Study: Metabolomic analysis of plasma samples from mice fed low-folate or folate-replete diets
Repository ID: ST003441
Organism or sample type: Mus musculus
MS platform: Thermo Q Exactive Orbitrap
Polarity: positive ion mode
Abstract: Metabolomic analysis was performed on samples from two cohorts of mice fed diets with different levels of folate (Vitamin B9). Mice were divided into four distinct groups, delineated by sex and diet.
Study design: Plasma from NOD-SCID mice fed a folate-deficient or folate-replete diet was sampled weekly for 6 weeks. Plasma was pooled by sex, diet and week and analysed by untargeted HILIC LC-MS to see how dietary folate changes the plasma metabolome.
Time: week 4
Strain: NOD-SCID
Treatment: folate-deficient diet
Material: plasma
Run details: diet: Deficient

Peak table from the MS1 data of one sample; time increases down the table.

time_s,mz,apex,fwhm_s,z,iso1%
525,853.747,1.9e5,9,-,-
525,136.022,1.8e5,44,-,-
525,975.065,1.5e5,10,-,-
527,127.039,6.9e5,8,-,-
527,97.028,5.6e5,6,-,-
527,287.129,4.3e5,7,-,-
527,287.044,3.6e5,7,-,-
527,315.088,3.1e5,9,-,-
527,130.050,2.6e5,13,-,-
527,873.844,2.0e5,12,-,-
527,173.092,1.5e5,7,-,-
528,144.066,7.3e5,12,-,-
528,274.091,3.1e5,10,-,-
528,90.066,1.8e5,14,-,-
528,128.071,1.6e5,19,-,-
529,495.076,9.2e5,7,-,-
529,323.000,7.0e5,7,-,-
529,213.094,5.9e5,12,-,-
529,970.587,5.7e5,6,-,-
529,813.682,5.1e5,12,1,56
529,230.113,4.4e5,6,-,-
529,218.150,3.4e5,7,-,-
529,84.508,3.0e5,46,-,-
529,870.703,3.0e5,6,-,-
529,837.615,2.9e5,12,-,-
529,174.076,2.5e5,12,-,-
529,763.594,2.4e5,48,-,-
529,120.081,1.5e5,9,-,-
530,219.134,9.1e5,7,-,-
530,406.079,7.0e5,10,-,-
530,84.044,6.3e5,9,-,-
530,236.073,4.6e5,6,-,-
530,383.116,4.6e5,5,-,-
530,494.079,4.1e5,7,-,-
530,787.664,3.7e5,6,-,-
530,385.003,3.6e5,9,-,-
530,116.107,3.5e5,10,-,-
530,864.575,3.0e5,8,-,-
530,811.665,3.0e5,14,1,76
530,84.396,2.9e5,7,-,-
530,81.045,2.6e5,28,-,-
530,189.123,1.8e5,6,-,-
531,759.212,8.1e5,6,-,-
531,487.182,5.8e5,8,-,-
531,308.114,5.0e5,8,-,-
531,82.052,4.4e5,20,-,-
531,447.163,4.2e5,20,-,-
531,715.665,3.3e5,5,-,-
531,219.997,3.3e5,7,-,-
531,124.073,2.9e5,9,-,-
532,217.998,9.2e5,6,-,-
532,832.584,5.5e5,24,-,-
532,988.923,5.3e5,18,-,-
532,261.023,4.8e5,7,-,-
532,758.216,4.2e5,6,-,-
532,268.036,2.4e5,5,-,-
533,83.060,9.6e5,27,-,-
533,117.091,8.0e5,24,-,-
533,910.262,6.8e5,10,-,-
533,373.068,6.4e5,12,-,-
533,970.250,4.7e5,9,-,-
533,111.055,4.1e5,29,-,-
533,641.211,3.6e5,7,-,-
535,117.076,7.2e5,21,-,-
535,367.164,5.3e5,14,-,-
535,382.079,5.1e5,6,-,-
535,98.984,4.7e5,16,-,-
535,790.619,4.4e5,9,-,-
535,111.068,3.5e5,18,-,-
535,117.082,3.4e5,16,-,-
535,88.060,2.7e5,12,-,-
535,71.072,2.6e5,8,-,-
536,968.585,9.9e5,18,-,-
536,445.163,8.1e5,18,-,-
536,86.096,6.8e5,9,-,-
536,515.213,6.1e5,6,-,-
536,803.468,5.0e5,8,-,-
536,93.045,4.4e5,21,-,-
536,469.198,3.8e5,7,-,-
536,800.615,3.2e5,23,-,-
537,132.059,9.8e5,9,-,-
537,361.087,6.3e5,13,-,-
538,468.141,9.8e5,12,-,-
538,87.079,6.7e5,14,-,-
538,72.055,6.5e5,14,-,-
538,221.018,5.9e5,10,-,-
538,156.128,5.3e5,16,-,-
538,115.050,4.8e5,12,-,-
538,537.195,3.2e5,6,-,-
539,873.424,8.8e5,22,-,-
539,167.092,5.1e5,16,-,-
539,165.032,3.4e5,18,-,-
539,165.144,2.5e5,9,-,-
540,258.217,8.1e5,14,-,-
540,257.998,6.9e5,15,-,-
540,165.095,4.5e5,15,-,-
542,853.494,7.9e5,10,-,-
542,190.119,7.3e5,10,-,-
542,136.048,3.9e5,14,-,-
542,87.055,2.6e5,10,-,-
